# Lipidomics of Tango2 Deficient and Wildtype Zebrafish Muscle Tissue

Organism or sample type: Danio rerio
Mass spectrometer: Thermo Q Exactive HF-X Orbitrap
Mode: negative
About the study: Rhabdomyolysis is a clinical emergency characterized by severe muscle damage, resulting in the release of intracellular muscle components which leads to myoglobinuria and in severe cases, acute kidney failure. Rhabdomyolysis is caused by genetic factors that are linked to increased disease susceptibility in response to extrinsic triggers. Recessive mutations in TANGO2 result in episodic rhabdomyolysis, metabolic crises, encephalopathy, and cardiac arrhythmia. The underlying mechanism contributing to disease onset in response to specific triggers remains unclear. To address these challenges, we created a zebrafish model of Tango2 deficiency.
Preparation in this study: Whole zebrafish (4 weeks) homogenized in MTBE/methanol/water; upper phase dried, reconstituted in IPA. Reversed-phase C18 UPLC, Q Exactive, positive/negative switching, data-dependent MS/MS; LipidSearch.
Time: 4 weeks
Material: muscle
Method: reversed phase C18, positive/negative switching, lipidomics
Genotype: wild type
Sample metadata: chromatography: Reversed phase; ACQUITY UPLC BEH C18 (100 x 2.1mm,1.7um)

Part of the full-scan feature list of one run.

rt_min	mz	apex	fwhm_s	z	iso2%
13.71	899.8811	1.2e6	12	1	-
13.71	748.6841	9.7e5	5	-	-
13.71	702.6786	7.0e5	5	-	-
13.71	809.7462	4.9e5	11	-	-
13.71	1457.9516	4.0e5	20	-	-
13.71	353.0031	2.3e5	28	-	-
13.73	1521.9808	2.4e6	31	1	-
13.73	856.6832	2.0e6	7	1	-
13.73	863.5241	1.2e6	7	-	-
13.73	957.9248	4.5e5	19	1	-
13.73	933.7394	4.4e5	8	-	-
13.73	1075.8157	4.3e5	5	-	-
13.73	301.6888	4.2e5	12	-	-
13.73	860.8545	3.6e5	8	-	-
13.73	883.8881	2.8e5	5	-	-
13.73	254.9862	2.5e5	16	-	-
13.76	619.6418	1.9e6	8	1	-
13.76	1546.9854	5.7e5	24	-	-
13.76	1502.9826	5.4e5	22	-	-
13.76	997.9570	2.4e5	18	-	-
13.76	361.0090	2.2e5	12	-	-
13.78	722.6692	3.3e6	5	1	-
13.78	676.6632	2.3e6	5	1	-
13.78	917.8910	1.3e6	8	1	29
13.78	902.7239	7.2e5	5	-	-
13.78	808.7421	6.5e5	11	-	-
13.78	1434.9571	6.2e5	19	-	-
13.78	712.6393	5.2e5	5	-	-
13.78	931.9078	4.1e5	30	1	-
13.78	987.9374	3.4e5	51	-	-
13.78	706.6737	3.1e5	5	-	-
13.78	1028.8715	2.9e5	12	-	-
13.78	1461.9749	2.4e5	7	-	-
13.80	958.7511	1.7e6	11	1	20
13.80	866.7488	1.4e6	7	1	-
13.80	912.7544	1.2e6	7	1	-
13.80	738.7008	8.7e5	5	1	-
13.80	932.7384	8.0e5	9	-	-
13.80	898.7291	7.3e5	9	1	-
13.80	945.9241	5.2e5	11	-	-
13.80	800.5474	3.0e5	15	-	-
13.82	896.7576	5.9e5	5	-	-
13.82	1483.9674	4.7e5	20	-	-
13.82	824.5465	3.2e5	24	-	-
13.82	455.0137	2.1e5	23	-	-
13.82	323.0124	2.1e5	8	-	-
13.85	913.8973	1.3e6	8	1	-
13.85	915.9139	1.1e6	8	1	-
13.85	1433.9543	7.8e5	17	-	-
13.85	829.8401	4.5e5	11	-	-
13.85	895.1348	3.2e5	35	-	-
13.85	1509.9878	2.7e5	11	-	-
13.87	633.6576	2.3e6	8	1	-
13.87	966.7912	1.8e6	7	1	-
13.87	1422.9563	1.6e6	24	-	-
13.87	863.5521	1.0e6	24	-	-
13.87	1454.9813	7.0e5	25	-	-
13.87	940.7778	4.7e5	7	-	-
13.87	992.8070	4.2e5	5	-	-
13.87	1396.9400	4.2e5	27	-	-
13.89	735.4805	6.9e5	22	2	-
13.89	722.4728	6.3e5	12	-	-
13.89	747.4807	5.2e5	13	2	-
13.89	501.0156	3.9e5	221	-	-
13.89	1015.9672	3.5e5	32	-	-
13.89	415.0173	3.2e5	50	-	-
13.89	201.8345	2.4e5	12	-	-
13.91	971.9404	4.4e5	23	1	-
13.94	873.8671	2.8e6	7	1	26
13.94	927.9117	4.4e5	19	-	-
13.94	232.9315	3.6e5	60	-	-
13.94	828.5781	3.3e5	31	-	-
13.94	678.6790	3.0e5	5	-	-
13.94	734.4733	2.8e5	11	-	-
13.94	539.0322	2.4e5	16	-	-
13.94	228.9892	2.2e5	27	-	-
13.96	861.6798	2.5e6	7	-	-
13.96	723.4807	2.1e6	11	2	-
13.96	998.7814	1.4e6	5	1	-
13.96	736.4885	1.1e6	33	2	-
13.96	748.4871	1.1e6	9	2	-
13.96	648.0482	8.2e5	229	-	-
13.96	722.7054	6.3e5	5	1	-
13.96	1395.9356	5.6e5	24	-	-
13.96	390.8705	3.0e5	40	-	-
13.98	822.7594	8.8e5	11	1	-
13.98	736.6836	4.5e5	9	-	-
13.98	761.4934	3.4e5	8	2	-
13.98	436.0272	3.1e5	46	-	-
13.98	690.6811	2.8e5	9	-	-
13.98	533.7990	2.6e5	62	-	-
13.98	445.0106	2.4e5	9	-	-
13.98	222.8296	2.3e5	35	-	-
13.98	392.9971	2.2e5	21	-	-
14.00	972.7664	3.3e6	7	1	21
14.00	1421.9524	1.9e6	27	-	-
14.00	218.8901	6.6e5	20	-	-
14.00	605.6258	5.0e5	26	1	-
14.00	1504.9975	4.9e5	32	-	-
14.00	752.7175	4.4e5	7	-	-
14.00	846.0822	3.7e5	93	-	-
14.00	817.8383	2.8e5	15	-	-
14.02	946.7518	1.7e6	7	1	-
14.02	912.7444	1.4e6	8	1	-
14.02	886.7299	7.6e5	5	-	-
14.02	1547.9922	5.1e5	35	-	-
14.02	767.5450	3.1e5	12	-	-
14.02	770.5725	2.7e5	27	-	-
14.02	385.0091	2.5e5	9	-	-
14.05	887.8812	1.4e6	7	1	-
14.05	748.6173	6.9e5	5	1	-
14.05	796.0841	3.5e5	19	-	-
14.05	999.9700	2.6e5	28	-	-
14.07	1523.9963	1.9e6	29	1	51
14.07	943.9472	1.1e6	13	1	-
14.07	1435.9657	8.3e5	19	1	-
14.07	1461.9805	7.8e5	15	-	-
14.07	1459.9682	5.9e5	28	-	-
14.07	973.9570	4.0e5	27	-	-
14.07	733.7465	4.0e5	16	-	-
14.07	227.7953	3.0e5	34	-	-
14.07	248.9217	2.8e5	35	-	-
14.07	830.8429	2.4e5	8	-	-
14.09	857.8715	2.1e6	7	1	-
14.09	792.5544	7.4e5	84	-	-
14.09	1485.9825	5.0e5	20	1	62
14.09	861.6207	3.0e5	16	-	-
14.09	1028.8701	3.0e5	13	-	-
14.09	718.5400	2.8e5	7	-	-
14.09	266.1515	2.7e5	94	-	-
14.09	680.0276	2.7e5	13	-	-
14.11	1409.9521	3.8e5	15	-	-
14.11	1548.9982	3.8e5	29	1	-
14.11	1506.0044	3.0e5	20	-	-
14.14	863.7839	2.1e6	5	1	-
14.14	941.9307	1.0e6	12	1	-
14.14	884.7144	7.1e5	8	1	-
14.14	1462.9861	6.5e5	32	-	-
14.14	736.7217	4.1e5	8	-	-
14.14	759.7609	3.4e5	12	-	-
14.14	395.0113	2.9e5	20	-	-
14.14	324.9903	2.4e5	44	-	-
14.14	735.5853	2.3e5	15	-	-
14.16	1501.0012	2.6e6	39	-	-
14.16	1423.9673	2.3e6	27	1	-
14.16	959.9403	1.2e6	8	1	20
14.16	1455.9911	1.1e6	12	1	-
14.16	1460.9713	5.6e5	19	-	-
14.16	1397.9499	4.7e5	29	1	-
14.16	341.1087	4.1e5	115	-	-
14.16	809.1004	2.5e5	16	-	-
14.16	1029.9842	2.4e5	8	-	-
14.18	861.6046	3.2e5	17	-	-
14.18	806.5869	2.9e5	16	-	-
14.18	540.0371	2.4e5	44	-	-
14.20	863.5096	1.1e6	5	-	-
14.20	957.9615	1.0e6	8	1	-
14.20	750.7012	8.0e5	5	-	-
14.20	704.6948	4.4e5	5	-	-
14.20	423.0072	2.4e5	20	-	-
14.23	737.4964	1.2e6	16	2	-
14.23	955.9436	8.0e5	11	1	-
14.23	749.4938	6.1e5	15	2	-
14.23	863.6123	5.4e5	24	-	-
14.23	481.0093	4.8e5	82	-	-
14.23	711.4790	4.6e5	16	2	-
14.23	960.7692	4.1e5	9	-	-
14.23	201.8345	2.3e5	7	-	-
14.25	661.6889	1.9e6	8	1	-
14.25	724.4884	1.9e6	16	2	-
14.25	229.9369	2.7e5	8	-	-
14.27	921.1719	3.6e5	36	-	-
14.27	772.5862	2.7e5	13	-	-
14.29	261.7751	2.7e5	16	-	-
14.31	915.9140	2.4e6	8	1	15
14.31	1482.0070	4.4e5	36	-	-
14.31	969.9591	3.3e5	7	1	-
14.31	919.1667	2.9e5	13	-	-
14.31	867.0843	2.7e5	33	-	-
14.31	460.1549	2.3e5	32	-	-
14.34	675.7048	2.2e6	12	1	-
14.34	778.5622	6.0e5	45	-	-
14.34	1013.9896	5.1e5	11	1	-
14.34	862.5228	3.2e5	17	-	-
14.34	813.0719	2.6e5	11	-	-
14.34	716.5258	2.4e5	33	-	-
14.34	1666.9615	2.4e5	16	-	-
14.36	857.8719	9.2e5	11	-	-
14.36	1463.9963	7.0e5	27	-	-
14.36	222.8297	3.7e5	20	-	-
14.36	235.9258	2.8e5	42	-	-
14.38	805.5821	1.0e6	21	-	-
14.38	1437.9835	9.2e5	20	1	-
14.38	762.5081	6.7e5	51	1	-
14.38	764.5237	6.7e5	21	-	-
14.38	301.6709	5.8e5	11	-	-
14.38	830.5934	5.2e5	24	-	-
14.38	770.5725	4.9e5	21	-	-
14.38	826.5611	4.3e5	78	-	-
14.38	794.0738	4.2e5	58	-	-
